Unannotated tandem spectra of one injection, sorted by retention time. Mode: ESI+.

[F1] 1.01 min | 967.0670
922.004, int 999; 923.014, int 105; 147.115, int 100; 827.830, int 99; 226.042, int 94
301.144, int 89; 944.120, int 84; 654.856, int 74; 784.377, int 74; 866.645, int 74
606.884, int 70; 652.899, int 69; 922.538, int 69; 643.098, int 67; 866.874, int 67
924.001, int 67; 528.760, int 65; 922.610, int 65; 422.919, int 55; 640.052, int 55
593.289, int 54; 727.080, int 50; 772.995, int 45; 600.048, int 40; 647.724, int 40
523.799, int 38; 832.182, int 38; 877.069, int 38

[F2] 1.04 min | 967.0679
922.009, int 999; 923.013, int 302; 924.000, int 139; 596.892, int 130; 728.582, int 122
775.295, int 120; 842.876, int 114; 724.884, int 108; 846.719, int 108; 166.048, int 104
925.305, int 100; 571.202, int 98; 748.053, int 98; 596.751, int 96; 896.336, int 94
562.263, int 92; 734.393, int 92; 188.068, int 90; 684.151, int 90; 291.067, int 88
364.828, int 88; 920.558, int 88; 750.725, int 86; 724.451, int 84; 659.774, int 82
868.701, int 82; 922.145, int 82; 594.011, int 80; 569.166, int 77; 350.893, int 75
548.831, int 75; 921.924, int 73; 164.915, int 71; 706.940, int 71; 603.828, int 67
691.319, int 65

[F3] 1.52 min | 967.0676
922.009, int 999; 923.010, int 344; 135.003, int 122; 921.906, int 116; 129.056, int 111
138.093, int 107; 924.000, int 107; 527.678, int 96; 503.870, int 94; 922.592, int 91
925.015, int 89; 554.887, int 83; 789.139, int 79; 332.185, int 78; 777.439, int 71
187.058, int 68; 722.248, int 66; 704.848, int 65; 566.840, int 61; 658.759, int 56
420.804, int 51; 829.135, int 45; 924.042, int 43; 963.335, int 41; 963.125, int 40

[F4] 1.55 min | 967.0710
922.008, int 999; 923.014, int 193; 924.011, int 172; 510.294, int 150; 923.184, int 115
493.404, int 105; 686.405, int 105; 924.193, int 105; 510.819, int 101; 847.726, int 101
636.075, int 95; 711.450, int 95; 187.053, int 89; 678.677, int 89; 644.854, int 81
654.155, int 81; 890.786, int 77; 737.937, int 75; 611.712, int 73; 677.927, int 71
922.194, int 71; 500.872, int 69; 749.701, int 67; 500.934, int 65; 620.228, int 65
929.385, int 65; 927.592, int 63; 498.796, int 61; 774.991, int 61; 734.663, int 57
921.633, int 57; 566.764, int 51; 692.789, int 49; 676.850, int 47

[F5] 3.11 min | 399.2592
215.137, int 999; 185.162, int 314; 169.094, int 195; 129.100, int 191; 216.140, int 189
250.156, int 145; 292.062, int 139; 214.124, int 137; 328.860, int 137; 143.118, int 135
228.079, int 133; 256.092, int 133; 127.082, int 131; 171.078, int 131; 314.694, int 131
142.069, int 129; 147.074, int 129; 173.093, int 129; 367.205, int 129; 397.252, int 129
164.933, int 125; 199.077, int 125; 290.149, int 125; 114.054, int 123; 128.087, int 123
301.057, int 123; 280.123, int 121; 201.121, int 119; 183.145, int 117; 185.183, int 117
223.141, int 117; 369.246, int 117; 177.099, int 115; 301.799, int 115; 116.072, int 113
122.023, int 113

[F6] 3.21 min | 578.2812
231.096, int 999; 394.162, int 203; 232.099, int 175; 157.132, int 170; 141.059, int 133
394.211, int 129; 366.181, int 125; 400.659, int 125; 84.077, int 124; 230.149, int 122
491.286, int 122; 83.061, int 118; 173.092, int 117; 211.147, int 117; 141.099, int 113
439.129, int 113; 229.200, int 111; 426.179, int 111; 360.177, int 108; 262.123, int 106
153.039, int 104; 243.085, int 104; 298.950, int 104; 301.178, int 103; 466.251, int 103
175.087, int 101; 537.753, int 101; 212.127, int 99; 252.106, int 99; 277.104, int 99
337.693, int 99; 204.089, int 97; 407.223, int 97; 479.667, int 97; 481.292, int 97
561.335, int 97

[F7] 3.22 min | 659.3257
231.098, int 999; 401.239, int 832; 316.156, int 539; 429.237, int 444; 298.141, int 435
659.331, int 376; 229.112, int 346; 383.229, int 334; 199.176, int 306; 344.181, int 270
411.239, int 261; 289.158, int 251; 329.182, int 233; 513.766, int 207; 146.027, int 190
155.080, int 181; 227.182, int 181; 414.277, int 181; 384.243, int 179; 280.127, int 176
203.066, int 174; 297.176, int 174; 131.116, int 162; 136.073, int 162; 253.133, int 162
317.158, int 157; 298.195, int 155; 357.879, int 155; 389.203, int 153; 301.151, int 143
314.202, int 143; 232.106, int 141; 496.211, int 141; 337.200, int 139; 279.155, int 136
429.283, int 136

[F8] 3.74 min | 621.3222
120.076, int 999; 286.143, int 717; 320.125, int 560; 621.318, int 460; 321.131, int 434
258.148, int 413; 263.102, int 408; 433.210, int 400; 399.221, int 391; 558.005, int 348
518.297, int 334; 540.009, int 326; 233.166, int 321; 400.217, int 313; 155.078, int 308
337.266, int 300; 110.067, int 291; 186.080, int 278; 405.212, int 278; 407.219, int 278
264.100, int 274; 406.217, int 261; 133.102, int 256; 129.112, int 248; 412.971, int 248
199.186, int 243; 237.140, int 243; 322.189, int 243; 446.008, int 243; 241.090, int 239
396.045, int 239; 403.668, int 235; 171.114, int 230; 217.083, int 230; 227.953, int 230
439.275, int 230

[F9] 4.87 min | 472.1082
247.047, int 999; 248.050, int 180; 153.105, int 103; 110.073, int 100; 287.119, int 98
288.819, int 94; 249.142, int 92; 117.065, int 91; 299.112, int 91; 425.773, int 91
302.214, int 85; 155.900, int 84; 157.080, int 81; 297.172, int 80; 314.944, int 80
345.189, int 79; 70.961, int 76; 265.053, int 75; 281.108, int 73; 376.851, int 73
256.047, int 72; 309.182, int 72; 207.099, int 69; 470.408, int 69; 136.925, int 68
199.088, int 68; 355.184, int 68; 470.218, int 68; 270.146, int 67; 249.789, int 65
198.903, int 64; 285.061, int 64; 331.037, int 62; 311.188, int 60; 231.157, int 58
247.012, int 58

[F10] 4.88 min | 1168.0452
247.047, int 999; 1049.731, int 202; 96.920, int 168; 371.116, int 161; 251.163, int 159
248.053, int 154; 971.724, int 149; 250.168, int 146; 819.949, int 146; 943.984, int 146
621.153, int 130; 365.098, int 125; 640.313, int 122; 738.249, int 122; 265.063, int 120
511.281, int 120; 223.126, int 115; 676.725, int 110; 827.795, int 110; 200.794, int 108
252.715, int 108; 830.319, int 106; 1045.690, int 106; 138.051, int 103; 207.995, int 103
652.310, int 103; 609.290, int 101; 772.927, int 101; 998.884, int 101; 667.049, int 98
710.654, int 98; 815.073, int 98; 823.448, int 98; 887.164, int 98; 247.171, int 96
337.232, int 96

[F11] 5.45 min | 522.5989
522.598, int 999; 339.285, int 137; 110.090, int 104; 101.098, int 102; 121.100, int 99
327.046, int 98; 211.103, int 91; 249.936, int 88; 145.065, int 85; 189.163, int 85
215.032, int 85; 391.359, int 85; 143.994, int 84; 97.095, int 83; 184.068, int 83
277.094, int 83; 303.234, int 81; 339.884, int 81; 284.136, int 80; 401.192, int 80
519.966, int 80; 340.203, int 78; 150.134, int 77; 292.197, int 77; 325.208, int 77
416.047, int 74; 271.317, int 73; 237.180, int 71; 242.085, int 71; 327.978, int 71
451.486, int 71; 459.151, int 71; 83.084, int 70; 201.979, int 70; 239.181, int 70
276.922, int 69

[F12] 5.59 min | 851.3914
437.192, int 999; 438.195, int 437; 439.197, int 297; 436.957, int 273; 437.140, int 247
807.992, int 216; 516.337, int 176; 717.118, int 171; 413.262, int 164; 413.306, int 164
434.088, int 159; 343.865, int 157; 347.742, int 157; 141.061, int 145; 293.143, int 145
582.085, int 145; 295.192, int 142; 439.370, int 142; 716.448, int 140; 120.081, int 138
364.320, int 138; 148.044, int 133; 415.220, int 130; 561.909, int 128; 321.220, int 126
329.152, int 126; 614.779, int 126; 355.079, int 123; 416.838, int 123; 584.216, int 123
617.073, int 123; 372.178, int 119; 376.990, int 119; 377.237, int 119; 808.120, int 119
121.061, int 116

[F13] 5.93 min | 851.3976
437.194, int 999; 438.197, int 312; 807.995, int 101; 439.195, int 53; 436.980, int 51
362.251, int 48; 423.174, int 48; 809.010, int 48; 191.112, int 40; 416.209, int 39
121.065, int 38; 337.189, int 37; 219.124, int 35; 437.098, int 35; 656.770, int 35
184.066, int 35; 428.653, int 35; 183.110, int 34; 567.270, int 34; 459.108, int 33
231.212, int 33; 573.106, int 33; 815.312, int 33; 380.992, int 32; 147.062, int 31
267.048, int 31; 370.297, int 31; 431.238, int 31; 582.253, int 30; 692.673, int 30
761.388, int 30; 259.084, int 30; 263.122, int 30; 305.190, int 30; 448.993, int 30
729.033, int 30

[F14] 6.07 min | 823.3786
437.195, int 999; 438.196, int 345; 409.176, int 149; 567.150, int 102; 404.859, int 92
410.177, int 78; 355.151, int 74; 323.203, int 66; 439.229, int 65; 408.190, int 63
417.934, int 62; 617.512, int 62; 303.122, int 60; 459.283, int 60; 819.364, int 60
604.169, int 58; 355.214, int 57; 267.152, int 56; 363.175, int 56; 685.108, int 56
184.070, int 55; 409.255, int 55; 437.260, int 55; 135.080, int 54; 281.835, int 54
439.194, int 54; 439.265, int 53; 634.126, int 53; 356.189, int 52; 387.198, int 52
338.230, int 51; 407.154, int 51; 516.030, int 51; 410.241, int 49; 323.253, int 48
529.121, int 48

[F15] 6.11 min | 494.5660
494.565, int 999; 437.185, int 114; 222.085, int 106; 103.074, int 103; 478.325, int 103
271.323, int 98; 153.091, int 97; 125.001, int 96; 112.087, int 94; 184.071, int 91
338.128, int 90; 367.003, int 90; 257.238, int 86; 438.205, int 86; 270.315, int 83
173.093, int 81; 300.199, int 80; 104.106, int 78; 107.082, int 78; 301.195, int 78
476.281, int 78; 147.129, int 77; 149.057, int 77; 352.851, int 76; 491.537, int 76
424.757, int 74; 207.174, int 73; 336.230, int 73; 303.110, int 71; 433.917, int 71
396.888, int 70; 227.095, int 68; 273.167, int 68; 105.031, int 67; 140.967, int 67
166.058, int 67

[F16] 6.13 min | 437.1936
437.193, int 999; 303.123, int 127; 91.057, int 54; 169.052, int 46; 160.042, int 45
184.074, int 44; 253.107, int 44; 214.249, int 43; 221.102, int 42; 98.980, int 41
229.083, int 41; 259.113, int 41; 397.066, int 41; 135.100, int 40; 315.195, int 40
334.373, int 40; 304.132, int 38; 419.170, int 38; 229.152, int 37; 321.141, int 37
379.143, int 37; 425.326, int 37; 166.040, int 36; 194.116, int 35; 392.157, int 35
178.999, int 35; 295.120, int 35; 408.945, int 35; 417.215, int 35; 105.029, int 34
265.057, int 34; 341.062, int 34; 316.166, int 33; 337.652, int 33; 299.352, int 32
377.160, int 32

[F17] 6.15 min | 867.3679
453.167, int 999; 454.172, int 795; 437.194, int 559; 455.168, int 436; 313.267, int 217
438.197, int 209; 528.637, int 197; 240.819, int 183; 375.148, int 169; 524.249, int 161
693.039, int 161; 184.073, int 156; 335.213, int 152; 339.331, int 152; 377.160, int 152
582.440, int 152; 311.251, int 144; 312.073, int 144; 453.304, int 144; 732.740, int 140
721.078, int 137; 223.111, int 135; 584.308, int 132; 727.273, int 132; 146.984, int 128
379.213, int 128; 596.205, int 128; 334.980, int 125; 429.267, int 125; 457.244, int 125
617.320, int 125; 195.134, int 123; 302.826, int 123; 577.214, int 123; 451.233, int 120
589.094, int 120

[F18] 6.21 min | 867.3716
453.167, int 999; 454.172, int 301; 455.169, int 198; 437.195, int 136; 420.331, int 74
516.292, int 60; 383.207, int 58; 337.196, int 56; 250.964, int 52; 185.135, int 51
96.920, int 48; 457.376, int 48; 464.011, int 47; 865.215, int 47; 86.094, int 45
356.782, int 44; 649.025, int 44; 660.597, int 44; 208.001, int 44; 466.339, int 44
518.191, int 44; 281.172, int 43; 629.111, int 43; 154.059, int 42; 242.147, int 42
463.275, int 42; 597.349, int 41; 355.957, int 40; 408.913, int 40; 451.165, int 40
710.035, int 40; 235.155, int 40; 415.200, int 40; 450.857, int 40; 616.344, int 40
632.631, int 40

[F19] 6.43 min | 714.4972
437.191, int 999; 282.278, int 849; 438.196, int 369; 300.290, int 230; 252.270, int 215
283.283, int 207; 284.296, int 133; 119.085, int 125; 439.210, int 113; 199.136, int 111
147.110, int 107; 507.558, int 107; 281.192, int 105; 298.218, int 105; 436.131, int 103
153.059, int 102; 393.288, int 100; 301.289, int 97; 329.195, int 97; 548.761, int 97
301.075, int 94; 301.168, int 94; 505.817, int 94; 659.177, int 93; 129.049, int 90
437.344, int 88; 438.146, int 88; 295.745, int 86; 424.146, int 86; 277.256, int 85
351.292, int 85; 421.232, int 83; 189.083, int 82; 295.216, int 82; 303.147, int 82
421.122, int 82

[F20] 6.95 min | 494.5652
494.565, int 999; 184.072, int 291; 104.100, int 131; 240.113, int 95; 132.999, int 82
85.073, int 76; 450.042, int 74; 131.094, int 69; 95.066, int 67; 301.219, int 67
95.082, int 64; 226.942, int 62; 341.201, int 62; 136.075, int 61; 210.171, int 61
270.312, int 61; 478.818, int 61; 271.195, int 60; 212.078, int 59; 185.157, int 58
300.199, int 58; 89.057, int 57; 298.126, int 57; 342.307, int 56; 217.136, int 55
333.240, int 55; 339.873, int 55; 365.113, int 55; 185.011, int 54; 271.317, int 54
329.163, int 54; 154.946, int 53; 259.094, int 53; 357.210, int 53; 466.304, int 53
269.209, int 51

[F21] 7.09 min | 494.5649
494.565, int 999; 184.072, int 274; 125.001, int 222; 353.302, int 210; 270.313, int 185
293.252, int 151; 237.113, int 134; 375.267, int 134; 121.063, int 124; 135.080, int 123
185.084, int 123; 323.318, int 119; 240.274, int 118; 255.100, int 116; 121.100, int 114
201.085, int 112; 242.286, int 109; 86.105, int 107; 105.031, int 106; 111.045, int 106
408.387, int 106; 173.012, int 104; 459.815, int 104; 295.182, int 102; 265.180, int 101
351.165, int 101; 427.140, int 101; 200.899, int 99; 367.906, int 99; 326.931, int 96
111.081, int 92; 271.323, int 92; 343.228, int 91; 95.080, int 89; 151.147, int 89
177.052, int 89

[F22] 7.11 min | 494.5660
494.565, int 999; 353.305, int 188; 270.310, int 171; 184.071, int 137; 124.085, int 125
207.105, int 114; 198.965, int 108; 295.270, int 108; 99.014, int 105; 164.920, int 105
140.027, int 102; 110.068, int 97; 112.051, int 97; 267.171, int 97; 340.321, int 97
93.067, int 96; 181.127, int 96; 303.175, int 92; 327.301, int 92; 265.267, int 91
288.269, int 91; 353.347, int 91; 354.874, int 89; 278.293, int 86; 362.206, int 86
150.137, int 83; 226.222, int 83; 339.983, int 83; 354.313, int 83; 60.904, int 82
395.167, int 82; 463.215, int 82; 383.300, int 80; 388.936, int 80; 365.231, int 79
353.071, int 76

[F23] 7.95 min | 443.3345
443.335, int 999; 107.049, int 155; 242.091, int 140; 117.067, int 138; 185.106, int 138
203.048, int 138; 140.060, int 132; 351.142, int 132; 440.838, int 132; 133.102, int 130
248.060, int 130; 174.154, int 127; 301.257, int 127; 135.112, int 125; 200.066, int 123
217.136, int 123; 242.129, int 123; 370.309, int 121; 261.149, int 119; 169.025, int 117
203.142, int 117; 318.156, int 117; 119.083, int 115; 389.309, int 115; 170.932, int 113
224.087, int 113; 258.221, int 113; 309.049, int 109; 182.092, int 107; 245.151, int 105
357.270, int 102; 242.177, int 100; 271.284, int 100; 278.863, int 100; 145.082, int 94
206.836, int 94

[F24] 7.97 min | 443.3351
443.334, int 999; 184.077, int 191; 139.055, int 136; 97.101, int 134; 201.124, int 127
150.102, int 126; 145.087, int 122; 135.114, int 117; 187.104, int 112; 379.322, int 111
131.029, int 107; 263.241, int 102; 357.162, int 102; 429.341, int 96; 177.070, int 92
371.186, int 92; 441.068, int 90; 265.089, int 89; 352.328, int 89; 397.308, int 89
409.299, int 89; 214.083, int 87; 235.112, int 87; 273.104, int 87; 131.080, int 84
164.928, int 82; 340.189, int 82; 391.328, int 82; 303.272, int 80; 346.132, int 80
409.195, int 80; 135.043, int 79; 367.365, int 77; 275.244, int 75; 333.280, int 75
133.061, int 72

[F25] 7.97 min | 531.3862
531.385, int 999; 449.318, int 152; 111.133, int 147; 307.230, int 135; 345.308, int 133
472.299, int 127; 377.160, int 120; 461.273, int 118; 126.050, int 117; 179.140, int 117
263.193, int 115; 258.276, int 113; 291.233, int 113; 137.123, int 111; 305.249, int 111
343.228, int 111; 219.101, int 104; 83.043, int 102; 93.069, int 102; 133.123, int 102
107.082, int 100; 202.027, int 100; 341.308, int 100; 371.258, int 100; 413.311, int 100
132.097, int 99; 369.345, int 99; 253.072, int 97; 341.110, int 97; 342.311, int 97
183.099, int 95; 223.141, int 95; 274.101, int 95; 322.250, int 95; 235.125, int 93
119.084, int 91

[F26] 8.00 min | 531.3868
531.386, int 999; 489.298, int 97; 307.225, int 92; 135.117, int 80; 165.109, int 73
278.332, int 72; 120.061, int 70; 461.272, int 69; 436.185, int 67; 106.068, int 65
161.133, int 65; 344.245, int 61; 321.230, int 60; 162.051, int 59; 334.146, int 59
409.322, int 58; 369.353, int 57; 198.990, int 56; 397.193, int 56; 115.072, int 55
181.159, int 52; 251.128, int 52; 412.333, int 52; 305.249, int 51; 371.308, int 51
184.069, int 50; 171.085, int 49; 265.105, int 49; 308.278, int 49; 335.217, int 49
133.063, int 48; 229.122, int 48; 237.983, int 48; 238.139, int 48; 193.087, int 47
316.138, int 47

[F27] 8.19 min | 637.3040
581.245, int 999; 393.089, int 397; 525.182, int 273; 637.305, int 229; 582.246, int 227
337.096, int 164; 526.188, int 162; 337.025, int 157; 184.073, int 121; 583.262, int 111
347.257, int 110; 394.092, int 109; 339.255, int 106; 353.267, int 102; 239.058, int 99
369.181, int 91; 337.200, int 90; 147.115, int 84; 634.507, int 84; 272.927, int 82
526.282, int 79; 125.092, int 76; 290.083, int 76; 163.016, int 74; 164.933, int 74
295.108, int 74; 433.284, int 74; 319.104, int 73; 350.279, int 72; 406.289, int 71
594.321, int 69; 110.069, int 68; 109.097, int 67; 111.114, int 67; 346.702, int 67
375.283, int 67

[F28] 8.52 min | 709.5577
379.282, int 999; 353.267, int 935; 351.248, int 766; 354.266, int 326; 380.285, int 207
305.243, int 102; 177.110, int 90; 381.290, int 87; 409.338, int 84; 693.176, int 82
83.081, int 79; 65.067, int 77; 219.168, int 74; 351.290, int 74; 283.105, int 73
412.347, int 71; 197.043, int 69; 265.915, int 69; 352.255, int 69; 44.984, int 67
351.213, int 67; 291.230, int 66; 399.228, int 64; 264.281, int 62; 184.076, int 61
205.090, int 61; 266.149, int 61; 318.355, int 61; 377.280, int 60; 376.771, int 59
146.159, int 58; 349.108, int 58; 391.284, int 58; 152.150, int 57; 512.771, int 57
281.152, int 55

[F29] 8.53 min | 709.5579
379.283, int 999; 353.266, int 987; 351.250, int 323; 184.071, int 214; 380.286, int 200
354.268, int 175; 352.250, int 100; 377.262, int 100; 381.293, int 64; 376.293, int 62
121.067, int 60; 377.300, int 56; 378.192, int 55; 378.760, int 54; 355.278, int 54
376.994, int 53; 706.834, int 53; 183.137, int 52; 411.341, int 52; 352.869, int 51
363.148, int 50; 378.853, int 50; 305.237, int 49; 383.185, int 47; 567.536, int 46
148.117, int 46; 214.100, int 46; 235.079, int 46; 173.905, int 45; 202.039, int 45
222.147, int 45; 331.265, int 45; 378.269, int 45; 381.329, int 45; 314.257, int 44
323.221, int 44

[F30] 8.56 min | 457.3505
457.349, int 999; 325.311, int 135; 174.147, int 127; 454.493, int 120; 326.316, int 111
184.072, int 95; 221.226, int 63; 349.316, int 59; 98.095, int 57; 413.306, int 57
132.097, int 56; 455.319, int 56; 107.047, int 55; 116.101, int 55; 137.011, int 55
128.075, int 54; 385.311, int 54; 396.424, int 54; 215.122, int 53; 114.089, int 50
213.176, int 49; 326.094, int 48; 139.085, int 47; 150.056, int 47; 165.089, int 47
172.104, int 47; 84.087, int 46; 139.130, int 46; 176.109, int 46; 321.277, int 46
374.328, int 46; 133.095, int 46; 149.132, int 46; 376.176, int 46; 392.303, int 46
156.133, int 45

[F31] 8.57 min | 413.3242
413.324, int 999; 264.262, int 178; 117.072, int 96; 200.099, int 91; 109.099, int 89
208.125, int 89; 86.094, int 86; 147.023, int 86; 291.298, int 86; 311.374, int 85
343.990, int 85; 189.015, int 81; 305.273, int 77; 119.083, int 76; 147.110, int 76
341.848, int 76; 263.235, int 75; 121.128, int 73; 189.085, int 73; 205.215, int 73
217.107, int 72; 93.075, int 71; 138.125, int 70; 352.332, int 68; 188.075, int 66
378.408, int 66; 89.057, int 65; 150.139, int 65; 184.071, int 65; 356.703, int 65
116.072, int 63; 133.100, int 61; 154.118, int 61; 266.999, int 61; 174.052, int 58
82.062, int 56

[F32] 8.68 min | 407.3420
407.341, int 999; 184.073, int 494; 264.267, int 244; 405.300, int 182; 405.337, int 111
133.091, int 85; 127.146, int 84; 127.078, int 79; 304.169, int 78; 359.163, int 77
381.345, int 75; 139.080, int 74; 148.117, int 72; 209.155, int 72; 139.989, int 70
166.061, int 70; 199.024, int 70; 251.182, int 70; 131.083, int 69; 349.103, int 69
111.041, int 66; 315.264, int 66; 359.293, int 66; 405.215, int 66; 96.108, int 65
265.271, int 64; 169.125, int 62; 263.203, int 62; 292.297, int 62; 391.355, int 62
183.837, int 61; 135.112, int 59; 173.151, int 58; 177.123, int 58; 181.119, int 58
320.268, int 58

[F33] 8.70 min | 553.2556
550.628, int 999; 553.255, int 995; 551.631, int 659; 298.347, int 74; 119.080, int 72
133.079, int 57; 537.485, int 56; 486.307, int 56; 313.852, int 53; 464.422, int 53
260.167, int 51; 173.096, int 49; 125.094, int 48; 206.979, int 47; 339.216, int 47
347.283, int 47; 99.111, int 46; 275.161, int 46; 299.349, int 46; 414.374, int 46
506.568, int 44; 169.100, int 43; 296.332, int 43; 347.257, int 43; 271.313, int 42
273.186, int 42; 297.262, int 42; 235.115, int 41; 262.787, int 41; 112.114, int 40
271.209, int 40; 116.984, int 40; 194.961, int 40; 216.118, int 40; 239.076, int 40
247.162, int 40

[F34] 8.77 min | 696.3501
659.288, int 999; 581.242, int 469; 637.303, int 434; 582.246, int 239; 638.304, int 184
639.310, int 150; 583.257, int 124; 135.114, int 101; 660.288, int 81; 393.088, int 80
184.075, int 75; 167.105, int 68; 525.177, int 66; 692.605, int 64; 284.200, int 62
526.192, int 60; 97.069, int 58; 551.432, int 58; 445.382, int 55; 678.294, int 54
222.111, int 53; 445.336, int 53; 455.335, int 53; 506.394, int 53; 135.082, int 52
239.040, int 52; 420.311, int 51; 514.297, int 51; 148.119, int 50; 391.147, int 50
232.213, int 50; 262.023, int 50; 263.231, int 50; 287.318, int 48; 351.250, int 48
239.122, int 47

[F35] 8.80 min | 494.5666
494.568, int 999; 224.211, int 162; 346.975, int 123; 380.189, int 121; 264.280, int 116
191.092, int 112; 168.137, int 108; 213.150, int 107; 215.143, int 105; 137.130, int 99
282.283, int 97; 367.799, int 95; 492.494, int 95; 163.140, int 92; 491.083, int 89
286.143, int 86; 365.208, int 86; 215.195, int 84; 242.288, int 84; 107.043, int 79
214.088, int 79; 292.296, int 79; 108.090, int 73; 161.126, int 73; 324.319, int 71
491.290, int 71; 237.140, int 70; 184.076, int 68; 210.939, int 68; 296.289, int 68
393.315, int 68; 357.214, int 66; 364.285, int 66; 134.067, int 65; 364.175, int 65
385.217, int 65

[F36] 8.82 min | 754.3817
637.305, int 999; 118.084, int 444; 581.239, int 348; 638.307, int 268; 659.282, int 231
184.075, int 226; 116.068, int 220; 264.269, int 202; 751.494, int 196; 639.307, int 150
185.095, int 148; 657.506, int 137; 122.067, int 135; 337.021, int 131; 720.406, int 128
89.104, int 124; 323.182, int 122; 377.334, int 122; 393.088, int 120; 300.888, int 118
168.062, int 117; 164.002, int 115; 292.306, int 115; 439.386, int 115; 582.250, int 113
115.083, int 111; 210.073, int 111; 752.444, int 111; 370.369, int 109; 656.979, int 107
339.313, int 105; 123.092, int 104; 124.998, int 104; 164.122, int 104; 205.093, int 104
299.118, int 104

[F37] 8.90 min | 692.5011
692.500, int 999; 689.564, int 319; 583.386, int 245; 115.071, int 233; 141.132, int 230
123.114, int 221; 377.299, int 218; 331.251, int 211; 351.269, int 208; 162.099, int 199
408.206, int 199; 208.130, int 193; 186.075, int 190; 321.284, int 190; 349.286, int 190
351.183, int 190; 389.321, int 190; 321.244, int 187; 335.159, int 184; 449.314, int 184
477.310, int 184; 549.492, int 184; 245.232, int 181; 579.307, int 181; 137.076, int 178
113.129, int 175; 310.169, int 175; 355.274, int 175; 599.293, int 175; 615.001, int 175
689.465, int 175; 298.212, int 172; 366.295, int 172; 165.089, int 169; 256.190, int 169
296.214, int 169

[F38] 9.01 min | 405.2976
184.071, int 999; 182.084, int 932; 264.265, int 825; 403.311, int 394; 222.897, int 389
120.078, int 369; 357.274, int 369; 221.179, int 348; 111.076, int 343; 388.294, int 328
93.067, int 318; 178.114, int 312; 149.132, int 307; 305.252, int 307; 368.386, int 307
124.999, int 302; 264.207, int 302; 137.088, int 297; 394.302, int 297; 137.134, int 292
94.026, int 287; 213.165, int 287; 263.227, int 287; 289.218, int 287; 197.063, int 282
280.186, int 271; 368.353, int 266; 269.219, int 261; 324.366, int 256; 300.206, int 251
322.100, int 251; 118.985, int 241; 285.183, int 241; 318.099, int 241; 165.104, int 236
193.195, int 230

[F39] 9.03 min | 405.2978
184.075, int 999; 405.292, int 648; 175.055, int 405; 264.271, int 391; 127.076, int 333
136.059, int 320; 192.129, int 310; 346.302, int 288; 264.177, int 279; 151.108, int 274
171.135, int 270; 175.108, int 270; 162.051, int 261; 151.081, int 257; 219.177, int 257
257.034, int 257; 230.020, int 252; 109.099, int 243; 334.133, int 243; 239.113, int 239
264.303, int 239; 303.231, int 239; 150.095, int 234; 234.095, int 234; 95.082, int 230
118.078, int 230; 250.266, int 230; 403.322, int 230; 176.053, int 225; 265.267, int 225
302.148, int 225; 166.155, int 220; 177.126, int 220; 240.125, int 220; 363.326, int 220
345.315, int 207

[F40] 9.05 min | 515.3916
515.392, int 999; 513.314, int 140; 393.367, int 105; 105.072, int 98; 109.099, int 98
162.076, int 96; 241.112, int 96; 121.102, int 93; 136.073, int 93; 280.093, int 93
130.092, int 92; 257.259, int 92; 137.046, int 91; 166.166, int 89; 187.157, int 89
132.100, int 88; 239.233, int 88; 265.177, int 88; 89.104, int 85; 227.179, int 85
238.216, int 83; 336.357, int 83; 279.039, int 82; 283.312, int 82; 251.143, int 79
256.232, int 79; 350.283, int 79; 439.295, int 79; 512.500, int 79; 466.351, int 77
210.079, int 76; 343.128, int 76; 393.166, int 76; 455.249, int 76; 470.326, int 76
283.262, int 75

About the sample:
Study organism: Pseudomonas aeruginosa group
Acquired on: maXis
Material: sputum culture in artificial CF medium
Health: cystic fibrosis
Setting: pH 5
Title: WinCF pH Experiments
Accession: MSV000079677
